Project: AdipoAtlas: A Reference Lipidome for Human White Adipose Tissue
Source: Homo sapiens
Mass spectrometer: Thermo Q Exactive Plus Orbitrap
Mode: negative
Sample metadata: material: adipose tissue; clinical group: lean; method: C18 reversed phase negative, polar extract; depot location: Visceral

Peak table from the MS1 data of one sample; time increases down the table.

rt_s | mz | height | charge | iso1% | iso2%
57 | 157.963 | 4.5e4 | - | - | -
57 | 312.095 | 4.5e4 | - | - | -
57 | 346.817 | 4.4e4 | - | - | -
57 | 710.828 | 4.4e4 | - | - | -
57 | 1044.751 | 4.1e4 | - | - | -
57 | 898.748 | 4.1e4 | - | - | -
58 | 500.852 | 9.2e5 | 1 | 8 | 61
58 | 568.840 | 7.4e5 | 1 | 10 | 62
58 | 230.900 | 7.0e5 | - | - | -
58 | 366.875 | 6.4e5 | - | - | -
58 | 197.963 | 5.5e5 | - | - | -
58 | 636.827 | 5.0e5 | - | - | -
58 | 333.938 | 4.2e5 | - | - | -
58 | 172.941 | 4.1e5 | - | - | -
58 | 286.861 | 4.0e5 | - | - | -
58 | 288.858 | 3.5e5 | - | - | -
58 | 224.803 | 3.2e5 | - | - | -
58 | 704.815 | 3.2e5 | 1 | 17 | 66
58 | 638.824 | 3.0e5 | - | - | -
58 | 469.913 | 2.9e5 | - | - | -
58 | 158.959 | 2.4e5 | - | - | -
58 | 490.824 | 2.1e5 | - | - | -
58 | 537.900 | 2.0e5 | - | - | -
58 | 300.884 | 1.7e5 | - | - | -
58 | 626.798 | 1.4e5 | - | - | -
58 | 840.789 | 1.4e5 | - | - | -
58 | 459.884 | 1.3e5 | - | - | -
58 | 335.061 | 1.2e5 | - | - | -
58 | 368.872 | 1.1e5 | - | - | -
58 | 110.976 | 1.1e5 | - | - | -
58 | 504.846 | 1.1e5 | - | - | -
58 | 816.825 | 1.0e5 | 1 | 62 | -
58 | 290.856 | 1.0e5 | - | - | -
58 | 162.912 | 1.0e5 | - | - | -
58 | 224.951 | 9.9e4 | - | - | -
58 | 390.880 | 9.6e4 | - | - | -
58 | 325.906 | 9.2e4 | - | - | -
58 | 363.127 | 8.6e4 | - | - | -
58 | 278.830 | 8.4e4 | - | - | -
58 | 313.880 | 8.3e4 | - | - | -
58 | 778.815 | 7.9e4 | - | - | -
58 | 136.877 | 7.5e4 | - | - | -
58 | 243.062 | 7.4e4 | - | - | -
58 | 322.893 | 7.3e4 | - | - | -
58 | 312.968 | 7.2e4 | - | - | -
58 | 910.774 | 7.0e4 | - | - | -
58 | 663.846 | 7.0e4 | - | - | -
58 | 673.875 | 6.8e4 | - | - | -
58 | 572.834 | 6.4e4 | - | - | -
58 | 562.805 | 6.3e4 | - | - | -
58 | 232.026 | 6.0e4 | - | - | -
58 | 315.877 | 5.8e4 | - | - | -
58 | 257.919 | 5.5e4 | - | - | -
58 | 764.770 | 5.2e4 | - | - | -
58 | 743.823 | 5.0e4 | - | - | -
58 | 153.019 | 5.0e4 | - | - | -
58 | 550.779 | 4.8e4 | - | - | -
58 | 830.761 | 4.5e4 | - | - | -
58 | 152.083 | 4.4e4 | - | - | -
58 | 180.033 | 4.3e4 | - | - | -
58 | 548.782 | 4.3e4 | - | - | -
58 | 698.780 | 4.0e4 | - | - | -
58 | 754.851 | 4.0e4 | - | - | -
58 | 383.978 | 3.5e4 | - | - | -
58 | 414.804 | 3.3e4 | - | - | -
59 | 724.873 | 7.7e5 | 1 | 13 | -
59 | 714.844 | 6.6e5 | 1 | 15 | 31
59 | 176.817 | 5.5e5 | - | - | -
59 | 155.874 | 4.7e5 | - | - | -
59 | 782.831 | 4.1e5 | 1 | 15 | 29
59 | 401.925 | 3.3e5 | - | - | -
59 | 265.950 | 3.0e5 | - | - | -
59 | 176.993 | 2.7e5 | - | - | -
59 | 850.818 | 2.7e5 | 1 | 31 | 30
59 | 157.872 | 2.4e5 | - | - | -
59 | 918.806 | 2.1e5 | 1 | 31 | 24
59 | 188.935 | 1.8e5 | - | - | -
59 | 356.846 | 1.7e5 | - | - | -
59 | 148.904 | 1.6e5 | - | - | -
59 | 226.802 | 1.6e5 | - | - | -
59 | 536.884 | 1.5e5 | - | - | -
59 | 391.897 | 1.5e5 | - | - | -
59 | 400.909 | 1.4e5 | - | - | -
59 | 339.166 | 1.4e5 | - | - | -
59 | 527.872 | 1.3e5 | - | - | -
59 | 1054.780 | 1.2e5 | - | - | -
59 | 628.795 | 1.2e5 | - | - | -
59 | 210.884 | 1.2e5 | - | - | -
59 | 605.888 | 1.2e5 | - | - | -
59 | 332.922 | 1.2e5 | - | - | -
59 | 248.003 | 1.1e5 | - | - | -
59 | 154.974 | 1.1e5 | - | - | -
59 | 220.907 | 1.0e5 | - | - | -
59 | 749.836 | 9.6e4 | - | - | -
59 | 458.868 | 9.3e4 | - | - | -
59 | 436.859 | 9.0e4 | - | - | -
59 | 163.908 | 8.8e4 | - | - | -
59 | 526.855 | 8.3e4 | - | - | -
59 | 748.837 | 8.2e4 | - | - | -
59 | 101.981 | 8.0e4 | - | - | -
